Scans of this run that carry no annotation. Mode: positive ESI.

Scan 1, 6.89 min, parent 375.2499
strong (>30%): 375.2491
medium (5-30%): 122.1093 128.9570 134.0442 167.0739 231.8385 259.1107 263.1278 324.1929 335.7073 337.2517 339.2614 342.2152 344.1990 355.2159 356.3233 368.9977 372.3968 373.2713 373.3423
weak (<5%): 173.8192 177.1148

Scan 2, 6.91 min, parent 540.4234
strong (>30%): 540.4206
medium (5-30%): 102.0904 156.0405 161.1411 171.1193 277.2238 284.2704 299.1725 317.1256 326.9908 338.1993 339.9512 340.3242 367.7451 407.3333 470.3777 475.8020 485.3048 490.2677 520.8205 533.0511 537.3915

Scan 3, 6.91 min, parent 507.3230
strong (>30%): 507.3277
medium (5-30%): 116.8965 127.0520 161.1284 195.1010 221.1547 229.2096 259.1110 259.1718 318.2005 358.2009 422.2173 423.2239 445.2414 461.2836 465.3751 468.2906 475.3029 475.8194 504.6728 505.3763 505.7957

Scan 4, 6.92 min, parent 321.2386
strong (>30%): 319.2232 321.2374
medium (5-30%): 93.0688 126.0467 187.2201 199.0266 211.2114 252.1294 265.2470 277.2172 283.1507 283.2076 298.1818 299.1346 318.9963 319.0958

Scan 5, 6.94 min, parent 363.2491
strong (>30%): 363.2502
medium (5-30%): 123.0481 164.0826 179.1417 293.1611 310.8795 330.8712 336.1854 352.7034 361.3604
weak (<5%): 177.1123 206.9233 216.0695 258.7714 263.1602 289.2044 293.2259 301.1194 341.2147 342.9227 361.2229

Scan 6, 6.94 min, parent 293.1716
strong (>30%): 99.0450 109.0636 136.0821 148.8505 159.0910 217.1593 242.2507 254.1497 291.1266 291.1765 293.1715
medium (5-30%): 119.0865 183.0549 233.1861 256.2291 277.2205

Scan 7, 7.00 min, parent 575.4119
strong (>30%): 575.4124
weak (<5%): 147.1044 190.0844 217.1410 263.1239 288.9294 302.8214 365.1434 383.2280 408.2363 466.2585 468.3064 476.4389 491.3509 541.3298 542.3583 543.8751 555.4193 570.2932 571.8438 573.3488 573.3797

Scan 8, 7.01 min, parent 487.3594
strong (>30%): 487.3602
medium (5-30%): 272.9513 288.8483 326.0619 330.6567 398.1929 420.1817 433.7614 453.2898 484.4323 485.3224
weak (<5%): 97.8539 127.1436 163.0715 167.1044 177.0921 279.2082 350.0721 398.2565 444.2955 453.7893 456.4516

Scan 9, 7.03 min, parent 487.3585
strong (>30%): 487.3593
medium (5-30%): 298.1608 484.2918
weak (<5%): 123.0391 182.1053 199.0993 225.1324 235.1473 271.1634 272.1665 285.2036 285.2272 344.2357 351.2691 419.8520 425.3387 447.2631 453.2922 453.7731 466.2507 476.4397 485.3392

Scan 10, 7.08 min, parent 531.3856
strong (>30%): 531.3879
medium (5-30%): 372.1935 384.4067 428.2834 454.1935 492.2792 496.3353
weak (<5%): 165.1296 203.0365 205.1264 227.1950 233.0767 244.9783 259.1621 342.2375 347.2787 418.1739 423.3302 453.7439 528.3282 529.3285 529.3556

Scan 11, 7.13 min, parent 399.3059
strong (>30%): 399.3070
medium (5-30%): 179.1415 311.2847 381.7882
weak (<5%): 182.1966 232.7361 247.9181 257.1407 258.9631 259.0400 266.8633 271.1593 281.2498 284.9818 312.2928 316.7495 329.3230 361.3298 384.3008 389.0286 389.1267 397.4194

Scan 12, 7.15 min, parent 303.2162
strong (>30%): 145.0845 201.1462
medium (5-30%): 117.0168 146.0878 149.1345 153.1227 155.0696 159.1334 191.0876 202.1489 232.1323 283.2775 301.3102

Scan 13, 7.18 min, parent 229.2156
strong (>30%): 101.0577 108.9181 125.1321 131.1040 177.1704 181.1103 184.0930 191.1703 192.1760 197.1048 209.1940 213.0839 229.2176
medium (5-30%): 122.0147 137.1335 147.9508 190.1260 210.1855

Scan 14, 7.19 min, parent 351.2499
strong (>30%): 351.2524
medium (5-30%): 87.1112 151.0954 164.1413 193.1155 221.1133 223.1988 230.1326 241.2605 259.2808 281.1714 283.0502 285.1679 304.2268 309.1449 331.3051 341.9247 349.2378 349.2730
weak (<5%): 221.9101 241.0411 349.1763

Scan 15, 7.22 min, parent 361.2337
strong (>30%): 361.2353
medium (5-30%): 147.1120 163.0726 185.0916 186.1159 187.0919 223.0975 226.9520 233.1100 287.2242 291.7824 294.0955 300.7649 315.1896 317.2388 335.1533 342.7088 343.1253 345.2892 359.2059 359.2297 359.2561

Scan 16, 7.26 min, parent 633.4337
strong (>30%): 359.2558 633.4368
medium (5-30%): 107.0895 122.0674 177.0432 223.0884 285.1801 295.2261 305.1817 317.1747 339.3014 351.2466 387.2092 398.1657 453.3406 507.3627 565.3663 610.3828 630.2504 630.3454 630.3804 631.2602

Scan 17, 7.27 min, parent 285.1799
strong (>30%): 285.1819
medium (5-30%): 106.0725 113.0656 116.0822 205.2061 206.1938 222.1947 223.2046 242.2104 274.1437
weak (<5%): 149.0083 263.8645

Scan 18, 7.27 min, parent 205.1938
strong (>30%): 94.9852 205.1953
medium (5-30%): 121.1009 135.1225 153.0195 163.1533 164.1081 195.9971

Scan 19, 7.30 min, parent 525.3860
strong (>30%): 285.1819
medium (5-30%): 121.8323 144.9305 166.8115 255.2390 255.2677 261.1106 265.1333 287.2106 297.1411 337.1566 339.2870 355.2083 371.2645 439.3264 440.1528 509.4135 510.4096 522.3655 522.8114 523.3549 525.3858

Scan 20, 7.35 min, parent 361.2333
strong (>30%): 359.2180 361.2338
medium (5-30%): 140.8504 169.8925 192.9827 223.1005 224.1303 261.0464 273.1823 277.2071 282.1233 321.1718 329.6847 335.1716 345.2560 355.9290 356.4362 359.3316
weak (<5%): 108.1365 283.0902 284.8242

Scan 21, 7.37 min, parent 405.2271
strong (>30%): 403.2828
medium (5-30%): 170.0119 195.1121 248.1913 266.2001 282.7221 305.7526 325.2705 326.1599 326.2693 336.2853 371.2976 380.8017 403.2222
weak (<5%): 229.2035 230.2162 234.1567 257.1922 337.0838 371.8096 372.3010 395.1893

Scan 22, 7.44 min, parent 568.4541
strong (>30%): 195.1287 311.2917 522.3293 565.4649 568.4557
medium (5-30%): 131.0835 161.0930 168.0375 215.1547 250.2366 271.2841 300.1301 312.3058 323.2118 362.9211 371.2685 437.2224 498.3521 549.3209 565.3669 566.3730 566.3854

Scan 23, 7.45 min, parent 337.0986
strong (>30%): 136.1796 212.9532 219.0257 219.2348 220.2675 274.7834 299.1930 300.0750 300.8754 335.1315 335.2616
medium (5-30%): 109.0906 121.0340 334.9129 335.1823

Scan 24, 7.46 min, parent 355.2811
strong (>30%): 355.2820
medium (5-30%): 91.0559 99.0549 134.0995 141.1221 147.0854 147.1143 155.1044 155.1416 162.1455 163.1475 182.1726 245.2228 263.2335 296.0990 317.2139 331.2931 342.2005 346.8034 353.2192 353.2758
weak (<5%): 95.0822

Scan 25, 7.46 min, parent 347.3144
strong (>30%): 105.0684 151.1014 151.1417 184.9474 203.1413 211.0752 228.1048 249.1075 267.1497 273.1427 344.1953 345.2188

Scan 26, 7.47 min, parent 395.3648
strong (>30%): 103.0563 135.0346 145.1007 147.1168 184.1767 201.1700 209.1221 221.8358 223.1718 226.2149 246.0728 253.8196 258.1409 303.1790 312.3022 346.1995 352.3609 353.3502 364.8382 393.2795 393.3066 395.3664

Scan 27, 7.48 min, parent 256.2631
strong (>30%): 256.2621
medium (5-30%): 74.9612 108.1240 110.9990 116.9007 133.1034 135.1272 153.1303 186.0100 189.1284 233.0584 238.1788
weak (<5%): 238.2248 240.9699

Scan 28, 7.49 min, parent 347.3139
strong (>30%): 151.0992 163.0807 213.1828 261.1235 267.9213 277.8802 327.2210 340.1052 343.2507 345.2412 345.3152
medium (5-30%): 332.8145

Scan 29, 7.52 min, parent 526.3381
strong (>30%): 163.1101 189.0956 195.1009 235.1323 267.1564 281.1814 289.1739 297.2339 315.1756 327.2211 329.2007 330.2235 335.2555 362.3072 413.1948 422.2989 483.4255 507.4979 515.3432 523.3862 524.5334 526.3344

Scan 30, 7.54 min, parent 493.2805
strong (>30%): 413.3230
medium (5-30%): 237.2215 414.3270 491.3334
weak (<5%): 126.0937 147.0807 171.1375 211.0928 255.2330 278.2289 294.1333 305.9337 312.1935 385.2698 413.3852 415.3358 440.3914 441.3149 460.8008 475.2859 490.3515 491.5114

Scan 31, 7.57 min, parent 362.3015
strong (>30%): 100.9437 104.9012 126.0512 163.0784 167.0946 223.1274 226.9162 244.3090 255.2456 263.1829 295.2094 296.2191 297.1584 302.2061 302.7635 323.3014 324.2612 351.2658 356.4325 358.9093 360.1963 360.2945

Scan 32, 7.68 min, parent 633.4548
strong (>30%): 633.4528
weak (<5%): 111.0806 135.1154 207.1119 209.1305 218.1131 227.1316 242.1047 275.0866 311.1913 404.2691 427.1629 430.6790 437.2591 483.3195 584.4016 585.8604 598.5502 615.8577 616.1492 625.2484 631.4182

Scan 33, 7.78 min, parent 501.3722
strong (>30%): 501.3736
medium (5-30%): 87.0072 181.0809 214.1749 226.0804 264.2009 278.1657 279.3188 294.9461 313.2703 314.0352 320.8580 365.2605 393.2173 419.8932 433.0374 433.1327 463.3590 469.7776 486.8975 498.2633 499.3933

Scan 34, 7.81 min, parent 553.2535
strong (>30%): 553.2535
medium (5-30%): 111.0094 117.9683 144.0859 151.1172 188.1005 249.1200 253.1447 275.2057 279.1190 311.3040 327.1921 343.7781 397.2173 419.1754 515.2480 518.9548 550.4641 551.3377 551.4732 551.5667 551.6161

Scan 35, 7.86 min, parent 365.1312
strong (>30%): 365.1360
medium (5-30%): 195.1036 235.1315 325.1683 347.2373
weak (<5%): 84.9109 134.1133 152.0779 165.1320 185.0096 203.1754 216.0518 216.2362 231.1692 236.1343 261.1974 337.0763 337.2098 343.1658 362.8659 363.1750 363.2794

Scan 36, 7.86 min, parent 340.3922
strong (>30%): 340.3958
medium (5-30%): 122.8538 132.9978 135.8964 156.1398 163.0760 198.8214 199.0011 235.1077 237.2121 288.7339 292.1735 293.1575 307.2682 309.2216 315.2284 316.2080 318.2570 320.1987 338.1041 338.2599
weak (<5%): 230.1324

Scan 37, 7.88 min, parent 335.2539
strong (>30%): 335.2556
medium (5-30%): 84.0293 175.1496 182.9930 195.0648 223.1898 240.0624 251.2263 255.0199 265.2080 283.2142 292.2587 317.2283 321.2111 333.2068 333.2868

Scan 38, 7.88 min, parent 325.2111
strong (>30%): 325.2108
medium (5-30%): 123.1165 143.9929 155.0178 156.0156 163.9679 168.1098 169.1281 181.1238 225.1865 230.9061 242.2105 246.1541 247.1638 261.2265 277.2105 279.2271 282.1200 285.2712 286.2737 307.1951 323.1510

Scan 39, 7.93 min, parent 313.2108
strong (>30%): 108.0038 151.1488 243.9384 311.2643 313.2080
medium (5-30%): 111.1498 141.1243 144.1479 149.0591 162.0059 219.9925 240.2377 268.2500 273.2674 311.1491

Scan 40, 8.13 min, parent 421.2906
strong (>30%): 421.2916
medium (5-30%): 143.9618 165.0861 191.1842 227.0421 264.3110 295.2402 331.1972 339.1846 357.1957 378.1923 386.9984 404.3060 405.3548 419.2125 419.2913 419.3225
weak (<5%): 323.3049

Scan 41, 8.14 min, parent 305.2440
strong (>30%): 135.0555 240.8309 305.2416
medium (5-30%): 195.0953 266.1520 267.1336 289.1705 303.1583

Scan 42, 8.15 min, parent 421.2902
strong (>30%): 421.2944
medium (5-30%): 90.1126 159.9683 226.8531 243.1127 245.1995 249.1485 266.1488 307.2300 335.9555 339.1882 344.1475 356.1432 379.1721 383.3265 400.2262 406.3495 418.2268 419.1798 419.2745 419.3184 419.3713

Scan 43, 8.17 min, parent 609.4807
strong (>30%): 327.2273 328.2270 425.3755 437.3341 606.3419 606.4011 607.3927 607.4271
medium (5-30%): 91.0691 137.1240 174.1262 255.2324 268.1686 268.7621 283.2634 373.9843 498.3380 511.3829 540.3583 589.4067 590.5041 606.8913

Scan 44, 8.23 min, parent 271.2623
strong (>30%): 271.2624
medium (5-30%): 97.1015 101.0737 109.0969 117.0880 125.1054 126.0645 138.1306 143.1057 157.1238 167.1562 179.1790 185.1505 195.1759 201.1842 215.2014 229.2125 233.2195 234.2145 235.2360 251.2357 252.2367

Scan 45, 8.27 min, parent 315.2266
strong (>30%): 272.2660 273.2675 313.1854 315.2263
medium (5-30%): 150.0571 254.2572 271.2615 274.8953

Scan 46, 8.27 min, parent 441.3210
strong (>30%): 74.8767 109.0676 109.0988 132.0834 217.1912 259.1682 267.2601 277.1836 279.2552 286.2634 295.2295 324.2786 326.0049 358.2455 373.2304 381.3101 382.3290 393.3461 398.1776 407.3647 438.3254 439.3408

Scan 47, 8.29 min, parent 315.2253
strong (>30%): 315.2297
medium (5-30%): 128.0677 149.0630 150.0667 272.2646 296.3108 307.8994 313.3330

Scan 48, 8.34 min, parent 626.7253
strong (>30%): 626.7231
medium (5-30%): 171.0801 264.2655 311.2514 323.2619 324.3004 328.2298 477.4050 580.5308 591.3961 592.3635 596.6924 597.6944 602.3553 603.0051 619.7372 620.0543 623.6030 623.7715 624.6353 624.7516 625.0756

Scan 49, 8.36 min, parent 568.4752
strong (>30%): 310.1987 314.2466 327.1943 357.3288 430.9081 551.4509 552.4614 568.4827
medium (5-30%): 152.1097 163.1074 223.2431 226.9537 251.9964 299.7887 313.3264 320.1808 338.2428 358.3423 390.0580 421.2153 539.3784 565.3618

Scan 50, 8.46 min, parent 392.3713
strong (>30%): 91.0558 133.0849 151.0984 152.0974 278.0226 313.1607 375.3452
medium (5-30%): 149.0276 190.8978 261.2551 272.9681 278.2914 309.2633 313.3157 322.2245 323.1756 350.9520 351.1608 353.2937 375.1130 376.3360 392.3711

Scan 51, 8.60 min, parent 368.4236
strong (>30%): 368.4263
medium (5-30%): 324.3259 366.1387
weak (<5%): 83.1032 137.1291 208.0474 236.8600 245.9795 255.2267 325.3196 329.2384 331.4039 347.6607 349.8575 350.8522 363.9080 364.2042 365.0555 366.3001 366.7383 366.8718

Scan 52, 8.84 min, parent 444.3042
strong (>30%): 444.3040
medium (5-30%): 128.9524 158.9678 199.1415 199.9400 207.9207 213.1623 243.9418 273.2447 306.8984 312.0595 332.0341 402.2752 409.3640 414.0203 426.3288 433.8084 441.2935 441.3604 442.3160 442.3583
weak (<5%): 362.9171

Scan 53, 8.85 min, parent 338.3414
strong (>30%): 338.3407
medium (5-30%): 128.1085 156.1372 167.1382 177.1625 178.1653 193.8102 198.2241 199.0011 206.0023 226.2209 234.8423 237.2213 239.8372 268.2594 282.2736 283.2776 303.3026 304.3202 306.9752 321.3101 333.7482

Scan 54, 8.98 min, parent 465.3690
strong (>30%): 465.3672
medium (5-30%): 123.9616 226.9581 229.8578 262.1828 297.2820 299.3583 300.8340 316.2755 399.2433 406.0567 416.6693 423.3294 424.3260 425.3228 441.1684 442.6788 462.3699 463.3119 463.3462 463.4178
weak (<5%): 165.8926

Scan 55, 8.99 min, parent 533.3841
strong (>30%): 226.9487 249.1014 329.1646 516.5005 533.3819
medium (5-30%): 133.0920 149.1298 158.9529 194.9731 254.0323 263.2313 283.2611 302.2926 357.2559 465.2160 465.3663 466.3671 495.4107 516.4689 530.1506 530.4348 531.3714

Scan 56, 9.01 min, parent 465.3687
strong (>30%): 447.3921 465.3701
medium (5-30%): 158.1584 158.9654 166.0490 189.1175 226.9461 230.9061 352.1504 371.3492 401.2940 404.3179 414.6971 425.3392 430.3660 431.8247 433.3979 449.4255 459.2210 463.3458 463.4104

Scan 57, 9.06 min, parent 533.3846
strong (>30%): 226.9507 533.3766
medium (5-30%): 121.1039 158.9903 280.2668 296.2478 420.4392 439.8017 465.3770 465.7220 471.1929 487.3404 490.4386 504.2917 516.4861 530.2735 530.3743 531.3426 531.3751 531.4449 531.8100 531.8514

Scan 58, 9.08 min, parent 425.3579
strong (>30%): 425.3587
medium (5-30%): 163.1482 195.0703 226.1162 252.0092 264.7705 285.6847 331.8928 385.2382 397.8087 399.3664 409.3641 410.4481 423.2891 423.3277

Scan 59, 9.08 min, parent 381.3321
strong (>30%): 381.3356
medium (5-30%): 134.0604 174.9363 177.9236 243.9326 305.8708 379.2843
weak (<5%): 171.0072 228.0387 376.1665 378.8271

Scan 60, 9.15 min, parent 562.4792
strong (>30%): 562.4781
medium (5-30%): 158.9653 226.9554 267.7583 310.0865 314.9491 320.1700 362.9166 388.8560 430.9130 491.3650 493.2179 493.2473 493.4894 538.0294 559.3110 559.5181 559.7488 560.3886 560.4673 560.7145 560.8873

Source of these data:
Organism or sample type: Homo sapiens
Mass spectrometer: maXis
Extract: ethanol-water (1:1)
Clinical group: healthy
Material: skin swab
Method: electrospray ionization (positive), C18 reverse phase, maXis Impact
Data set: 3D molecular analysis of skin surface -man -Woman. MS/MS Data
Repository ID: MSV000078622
